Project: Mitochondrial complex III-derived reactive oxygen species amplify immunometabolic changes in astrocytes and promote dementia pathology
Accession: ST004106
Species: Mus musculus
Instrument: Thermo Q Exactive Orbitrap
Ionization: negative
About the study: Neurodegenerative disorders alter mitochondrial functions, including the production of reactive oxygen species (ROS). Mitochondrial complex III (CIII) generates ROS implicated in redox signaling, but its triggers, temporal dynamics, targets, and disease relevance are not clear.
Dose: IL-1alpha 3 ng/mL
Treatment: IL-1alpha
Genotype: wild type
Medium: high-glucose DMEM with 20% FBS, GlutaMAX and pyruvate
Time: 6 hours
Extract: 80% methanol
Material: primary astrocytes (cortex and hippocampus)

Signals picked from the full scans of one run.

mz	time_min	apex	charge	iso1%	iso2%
155.002	1.18	6.5e5	-	-	-
155.002	1.66	6.3e5	-	-	-
473.282	1.74	8.0e5	1	28	6
866.590	1.78	1.0e6	1	55	-
868.605	1.78	6.5e5	1	48	17
748.527	1.78	4.4e5	1	47	-
864.575	1.78	4.0e5	1	52	-
818.591	1.80	1.4e6	1	47	11
840.575	1.80	9.6e5	1	48	25
766.539	1.82	4.0e5	1	48	-
790.563	1.84	6.3e5	1	46	-
885.548	1.86	4.5e5	1	53	-
325.184	1.86	4.5e5	1	19	-
265.147	1.88	2.5e6	1	15	4
311.168	1.88	5.1e5	1	24	-
395.243	1.90	3.5e6	1	24	4
273.127	1.90	1.7e6	2	27	-
331.264	1.90	1.5e6	1	27	-
327.232	1.92	3.6e6	1	23	2
329.248	1.92	1.9e6	1	26	3
283.264	1.94	1.5e7	1	20	2
303.232	1.94	1.1e7	1	21	3
305.248	1.94	1.7e6	1	21	2
431.220	1.94	1.1e6	1	27	33
281.248	1.96	1.1e7	1	20	3
269.248	1.96	7.5e5	1	17	-
279.233	1.98	3.0e6	1	20	8
267.233	1.98	5.5e5	1	18	-
255.233	2.00	2.4e7	1	17	2
297.243	2.00	4.8e5	1	21	-
253.217	2.02	3.1e6	1	17	5
128.035	2.02	1.7e6	-	-	-
241.217	2.02	8.7e5	1	19	-
155.001	2.02	6.2e5	-	-	-
239.129	2.04	1.1e6	1	17	-
227.201	2.08	2.6e6	1	16	-
269.212	2.08	3.7e5	1	20	-
233.046	2.10	9.4e5	1	6	-
582.377	2.14	7.7e5	1	31	8
293.175	2.14	3.9e5	1	21	-
199.170	2.16	2.7e6	1	13	-
580.361	2.20	6.1e5	1	32	-
554.345	2.24	1.6e6	1	30	6
155.002	2.30	5.7e5	-	-	-
171.139	2.32	8.2e5	1	12	-
157.123	2.38	1.1e6	-	-	-
157.123	2.44	1.5e6	1	9	-
498.289	2.64	5.1e5	1	29	4
187.007	2.66	1.7e6	1	7	4
143.107	2.66	8.8e5	1	8	-
143.107	2.79	7.7e5	-	-	-
242.176	2.92	1.0e6	1	14	-
129.092	2.92	4.6e5	1	7	-
146.966	3.05	1.3e6	-	-	-
112.999	3.11	5.3e5	-	-	-
112.985	3.18	2.2e7	1	2	1
155.001	3.24	5.2e5	-	-	-
129.056	3.39	2.2e6	1	6	1
155.002	3.45	5.3e5	-	-	-
98.949	3.72	4.2e5	-	-	-
155.002	4.16	4.9e5	-	-	-
168.066	4.18	2.2e6	1	9	-
353.048	4.46	8.4e6	1	21	4
172.098	4.50	3.9e5	1	9	-
111.020	4.70	9.0e5	1	5	-
155.002	4.77	4.7e5	-	-	-
192.066	4.86	4.3e5	1	11	-
146.966	4.90	2.3e6	-	-	-
146.966	5.12	2.9e6	-	-	-
209.949	5.12	1.4e6	1	12	14
209.045	5.16	4.1e5	1	11	-
178.051	5.30	1.6e6	1	9	-
198.088	5.49	3.8e5	1	10	-
112.052	5.76	2.3e6	1	5	-
146.966	6.15	1.2e6	-	-	-
146.966	6.30	1.3e6	-	-	-
135.031	6.36	1.4e6	1	5	-
164.071	6.49	6.1e5	-	-	-
146.966	6.58	2.0e6	-	-	-
164.071	6.60	1.8e7	-	-	-
192.033	6.64	7.1e6	1	7	5
114.056	6.64	5.9e5	1	6	-
87.009	6.68	1.6e6	-	-	-
103.040	6.68	6.3e5	1	5	-
179.035	6.70	1.5e6	1	10	-
164.071	6.72	4.1e7	1	10	-
306.083	6.72	1.3e6	1	20	13
147.045	6.72	7.2e5	1	9	-
246.074	6.72	5.8e5	1	13	-
388.086	6.72	4.6e5	1	24	14
87.009	6.74	4.4e6	-	-	-
115.040	6.74	3.9e5	-	-	-
229.020	6.84	4.7e5	-	-	-
87.009	6.92	1.1e7	1	3	1
130.087	6.96	7.2e7	1	0	-
131.090	6.96	4.7e6	1	3	1
212.090	6.98	7.4e5	1	9	-
132.012	7.00	1.5e6	1	3	5
112.999	7.04	7.5e5	-	-	-
218.103	7.13	9.2e6	1	10	1
281.099	7.13	5.7e5	1	8	-
124.040	7.27	4.8e5	-	-	-
115.040	7.27	3.8e5	-	-	-
272.099	7.29	1.7e6	-	-	-
196.072	7.29	4.0e5	1	8	-
354.101	7.31	4.3e5	1	22	15
117.019	7.33	4.3e5	-	-	-
130.082	7.33	4.3e5	1	4	-
130.092	7.33	4.0e5	-	-	-
155.002	7.37	6.8e5	1	3	-
130.051	7.37	5.5e5	1	6	-
166.018	7.47	9.2e5	1	5	6
181.071	7.47	6.3e5	1	9	3
144.066	7.47	5.0e5	1	7	-
190.018	7.52	6.2e5	1	7	5
236.992	7.54	3.7e5	-	-	-
181.050	7.60	5.5e5	1	12	-
103.040	7.66	7.0e5	1	4	-
203.082	7.71	5.8e6	1	12	1
155.001	7.71	6.4e5	-	-	-
148.044	7.75	8.0e6	1	5	4
230.046	7.75	5.4e5	1	8	5
290.055	7.77	8.0e5	-	-	-
89.024	7.79	2.3e6	-	-	-
243.062	7.89	6.7e5	1	10	-
124.040	7.93	5.2e5	-	-	-
127.015	7.98	4.1e5	-	-	-
89.024	8.00	1.0e8	1	4	-
187.042	8.00	1.7e7	1	6	1
186.045	8.00	4.2e6	1	2	25
261.046	8.00	1.2e6	1	14	15
231.036	8.02	2.6e6	1	10	14
171.027	8.02	9.7e5	1	6	-
171.015	8.02	7.8e5	1	5	-
201.037	8.02	4.9e5	-	-	-
89.022	8.04	6.6e5	-	-	-
313.039	8.04	4.6e5	1	19	-
89.027	8.06	6.6e5	1	9	107
88.004	8.08	5.1e5	1	7	-
127.015	8.08	4.7e5	-	-	-
89.024	8.12	7.2e7	1	0	1
155.001	8.14	6.7e5	-	-	-
112.999	8.22	7.6e5	-	-	-
146.966	8.24	5.3e5	-	-	-
122.025	8.24	3.9e5	-	-	-
198.074	8.26	5.4e5	1	8	-
117.019	8.26	4.4e5	-	-	-
116.072	8.31	2.9e7	1	5	-
258.083	8.31	1.3e6	1	15	14
146.966	8.33	1.0e6	-	-	-
155.001	8.33	7.4e5	-	-	-
114.056	8.39	2.7e6	1	6	1
256.067	8.39	4.1e5	1	15	15
121.029	8.45	4.5e5	-	-	-
146.966	8.47	1.2e6	-	-	-
128.035	8.49	8.0e6	1	5	1
151.061	8.49	9.0e5	1	5	2
270.047	8.49	3.9e5	1	15	13
151.026	8.53	2.4e6	-	-	-
203.999	8.53	4.0e5	-	-	-
117.019	8.55	4.1e5	-	-	-
343.036	8.58	9.9e5	1	32	26
155.002	8.58	7.4e5	-	-	-
151.026	8.62	2.7e6	1	6	-
187.010	8.70	8.0e5	-	-	-
283.028	8.72	1.3e6	1	15	-
155.002	8.74	7.9e5	-	-	-
187.072	8.81	4.1e5	1	8	-
71.014	8.85	3.8e5	-	-	-
161.045	8.89	9.7e5	1	8	-
115.040	8.89	4.2e5	-	-	-
112.999	8.91	8.0e5	-	-	-
201.025	8.93	1.7e7	1	11	14
141.017	8.93	5.7e6	1	5	-
222.134	8.93	4.1e6	1	9	1
130.087	8.93	3.2e6	-	-	-
242.051	8.93	2.8e6	1	6	1
146.966	8.93	1.0e6	-	-	-
231.036	8.93	4.2e5	1	12	11
89.024	8.95	9.0e6	-	-	-
367.104	8.95	7.9e6	1	14	3
146.046	8.95	2.4e6	1	5	-
366.108	8.95	2.1e6	-	-	-
113.024	8.95	1.3e6	1	6	-
143.035	8.95	7.8e5	1	8	-
343.187	8.95	6.2e5	1	16	-
326.109	8.95	4.6e5	1	13	-
180.066	8.97	1.3e7	-	-	-
215.032	8.97	6.9e6	1	7	32
179.056	8.97	5.3e6	1	8	1
161.045	8.97	1.1e6	1	7	11
360.130	8.97	8.9e5	1	16	-
101.024	8.97	8.9e5	-	-	-
322.078	8.97	6.4e5	-	-	-
262.069	8.97	5.8e5	1	11	-
71.014	8.97	5.5e5	1	4	-
321.067	8.97	4.9e5	1	17	13
131.035	8.97	4.4e5	1	7	-
134.047	8.97	4.0e5	1	7	-
112.999	8.99	7.6e5	-	-	-
126.905	9.07	5.0e5	-	-	-
124.991	9.07	4.9e5	-	-	-
189.040	9.15	6.8e5	1	7	-
117.019	9.28	3.8e5	-	-	-
157.036	9.30	2.7e6	1	4	1
89.024	9.32	3.5e6	-	-	-
155.002	9.32	7.5e5	-	-	-
371.136	9.34	4.1e5	1	14	-
181.071	9.37	9.2e6	1	7	1
217.048	9.37	1.8e6	1	7	32
244.067	9.41	6.2e5	1	7	-
89.024	9.47	3.3e6	-	-	-
155.002	9.54	8.2e5	-	-	-
321.067	9.64	5.5e5	1	19	13
149.045	9.67	6.7e5	-	-	-
128.010	9.69	4.0e5	-	-	-
87.009	9.71	9.4e5	-	-	-
88.004	9.71	5.9e5	-	-	-
89.024	9.73	1.1e7	-	-	-
71.014	9.77	1.8e6	-	-	-
105.019	9.77	6.4e5	1	4	-
115.040	9.77	4.7e5	-	-	-
458.128	9.77	4.6e5	1	29	-
139.984	9.77	4.4e5	-	-	-
398.119	9.77	3.9e5	1	13	-
179.056	9.79	2.7e7	-	-	-
131.035	9.79	1.5e6	-	-	-
87.009	9.79	1.0e6	-	-	-
155.002	9.79	1.0e6	-	-	-
112.999	9.79	7.9e5	-	-	-
128.010	9.79	6.0e5	-	-	-
115.040	9.85	4.3e5	-	-	-
573.219	9.85	4.1e5	1	23	-
359.119	9.85	3.8e5	1	16	-
135.045	9.85	3.8e5	1	10	-
179.056	9.87	2.5e7	1	7	-
316.116	9.87	2.1e7	1	11	2
242.079	9.87	4.6e6	1	8	1
310.114	9.87	3.8e6	1	11	2
130.051	9.87	2.8e6	1	5	-
128.035	9.87	2.0e6	-	-	-
71.014	9.87	1.9e6	-	-	-
87.009	9.87	1.0e6	-	-	-
130.087	9.87	9.2e5	-	-	-
302.101	9.87	6.4e5	1	12	-
88.004	9.87	5.5e5	-	-	-
135.030	9.87	5.3e5	-	-	-
292.072	9.87	5.2e5	1	8	31
122.025	9.87	4.4e5	-	-	-
310.125	9.89	2.7e6	1	9	4
139.984	9.89	1.0e6	-	-	-
127.015	9.89	5.5e5	-	-	-
88.040	9.91	1.7e6	-	-	-
387.164	9.93	7.6e5	1	15	-
367.104	9.95	1.7e7	1	13	3
366.108	9.95	4.2e6	-	-	-
130.062	9.95	2.0e6	1	5	-
118.051	9.97	2.4e7	-	-	-
135.030	9.97	1.0e7	-	-	-
141.017	9.97	2.5e6	-	-	-
116.072	9.99	6.7e5	-	-	-
125.024	9.99	6.4e5	-	-	-
74.025	10.03	7.6e5	-	-	-
115.040	10.03	4.5e5	-	-	-
135.030	10.05	1.8e7	1	5	-
88.040	10.05	1.7e7	-	-	-
315.093	10.05	6.4e5	-	-	-
122.025	10.05	4.1e5	-	-	-
323.078	10.07	9.3e5	1	10	-
120.055	10.07	4.7e5	-	-	-
75.009	10.07	4.2e5	-	-	-
161.045	10.09	5.2e6	1	9	1
71.014	10.09	2.6e6	1	4	-
118.055	10.09	3.9e5	1	10	-
101.024	10.11	6.1e6	1	5	1
131.035	10.11	2.3e6	1	6	-
128.035	10.11	2.1e6	-	-	-
87.009	10.11	1.6e6	1	4	-
88.004	10.11	7.4e5	-	-	-
118.051	10.13	8.2e7	1	0	-
154.062	10.13	4.5e7	1	7	-
298.114	10.13	4.4e7	1	11	2
179.056	10.13	4.3e7	1	7	1
89.024	10.13	1.6e7	1	3	1
119.035	10.13	1.0e7	1	4	1
378.151	10.13	8.9e6	1	14	2
113.024	10.13	8.9e6	1	6	1
239.077	10.13	7.2e6	1	8	-
143.035	10.13	6.0e6	1	7	-
334.125	10.13	4.9e6	1	12	2
242.051	10.13	4.5e6	-	-	-
119.054	10.13	3.8e6	-	-	-
221.066	10.13	2.7e6	1	8	-
268.103	10.13	2.2e6	1	10	2
167.021	10.13	2.0e6	-	-	-
149.045	10.13	1.6e6	-	-	-
547.168	10.13	1.5e6	1	21	9
74.025	10.13	1.2e6	-	-	-
200.054	10.13	1.0e6	1	6	-
125.024	10.13	9.9e5	-	-	-
124.040	10.13	9.6e5	-	-	-
85.029	10.13	7.8e5	-	-	-
287.052	10.13	6.6e5	-	-	-
72.009	10.13	6.6e5	-	-	-
277.032	10.13	6.5e5	-	-	-
115.040	10.13	6.5e5	-	-	-
306.100	10.13	6.2e5	-	-	-
260.062	10.13	5.2e5	1	12	11
319.099	10.13	5.0e5	1	15	14
225.061	10.13	4.7e5	1	7	-
95.014	10.13	4.5e5	-	-	-
155.059	10.13	4.5e5	-	-	-
236.065	10.13	3.9e5	-	-	-
88.040	10.17	1.8e7	1	0	-
87.009	10.17	1.4e6	-	-	-
245.043	10.19	3.4e6	-	-	-
165.040	10.19	8.2e5	-	-	-
154.062	10.22	1.8e7	-	-	-
89.024	10.25	9.0e6	-	-	-
288.075	10.25	9.0e6	1	9	5
167.021	10.25	6.7e6	1	6	-
108.012	10.25	5.3e6	1	2	3
124.007	10.25	1.6e6	-	-	-
190.015	10.27	5.2e5	-	-	-
304.070	10.29	3.7e5	-	-	-
155.001	10.31	1.5e6	-	-	-
335.049	10.31	3.7e5	-	-	-
134.894	10.33	1.0e6	-	-	-
88.004	10.33	6.8e5	-	-	-
292.035	10.33	4.8e5	-	-	-
126.003	10.33	4.4e5	-	-	-
98.967	10.35	1.3e6	-	-	-
215.033	10.37	9.5e7	1	7	33
208.934	10.37	3.0e6	-	-	-
319.006	10.37	1.3e6	1	15	34
210.931	10.37	1.2e6	-	-	-
330.918	10.37	6.8e5	-	-	-
283.029	10.37	4.8e5	-	-	-
94.990	10.37	4.4e5	-	-	-
201.935	10.37	3.9e5	-	-	-
94.925	10.39	4.2e5	-	-	-
70.946	10.41	1.2e6	-	-	-
88.004	10.41	7.4e5	-	-	-
128.010	10.41	4.2e5	-	-	-
197.022	10.43	1.1e6	1	7	35
117.019	10.43	7.4e5	-	-	-
74.940	10.43	5.0e5	-	-	-
127.051	10.45	3.9e6	1	10	-
112.999	10.45	2.4e6	1	4	-
145.055	10.45	7.6e5	-	-	-
79.957	10.45	3.7e5	-	-	-
94.990	10.47	1.4e6	1	2	-
145.062	10.49	3.1e8	1	6	1
124.007	10.49	1.2e8	1	0	4
127.051	10.49	8.1e6	1	5	-
308.098	10.49	5.9e6	-	-	-
288.120	10.49	5.4e6	1	14	1
132.886	10.49	3.8e6	-	-	-
176.056	10.49	3.1e6	1	7	-
249.022	10.49	2.6e6	1	3	8
125.010	10.49	2.5e6	-	-	-
72.943	10.49	2.3e6	-	-	-
146.059	10.49	2.2e6	1	6	-
280.103	10.49	1.6e6	1	12	-
70.946	10.49	1.6e6	-	-	-
92.928	10.49	1.2e6	-	-	-
240.981	10.49	1.1e6	1	10	-
125.007	10.49	9.3e5	-	-	-
271.004	10.49	8.2e5	-	-	-
94.925	10.49	7.9e5	-	-	-
132.946	10.49	7.1e5	-	-	-
181.966	10.49	6.9e5	-	-	-
74.940	10.49	6.8e5	-	-	-
142.973	10.49	6.7e5	-	-	-
112.985	10.49	6.4e5	-	-	-
182.041	10.49	6.3e5	-	-	-
125.035	10.49	6.1e5	1	4	-
154.933	10.49	5.8e5	-	-	-
87.972	10.49	4.7e5	-	-	-
109.041	10.49	4.5e5	-	-	-
195.976	10.49	4.4e5	-	-	-
193.979	10.49	4.2e5	-	-	-
158.046	10.49	3.9e5	-	-	-
116.035	10.51	6.0e5	-	-	-
128.010	10.51	5.7e5	-	-	-
80.917	10.56	9.1e5	-	-	-
181.038	10.58	1.2e7	-	-	-
130.889	10.58	8.5e6	-	-	-
183.035	10.58	3.6e6	-	-	-
82.954	10.58	1.1e6	-	-	-
129.893	10.58	9.0e5	-	-	-
96.987	10.58	5.6e5	-	-	-
146.067	10.58	4.1e5	-	-	-
78.919	10.60	1.7e6	-	-	-
226.986	10.60	5.2e5	-	-	-
224.988	10.60	4.2e5	-	-	-
238.984	10.62	1.2e6	-	-	-
309.102	10.62	7.0e5	1	17	-
275.054	10.62	4.1e5	-	-	-
126.003	10.66	8.1e5	-	-	-
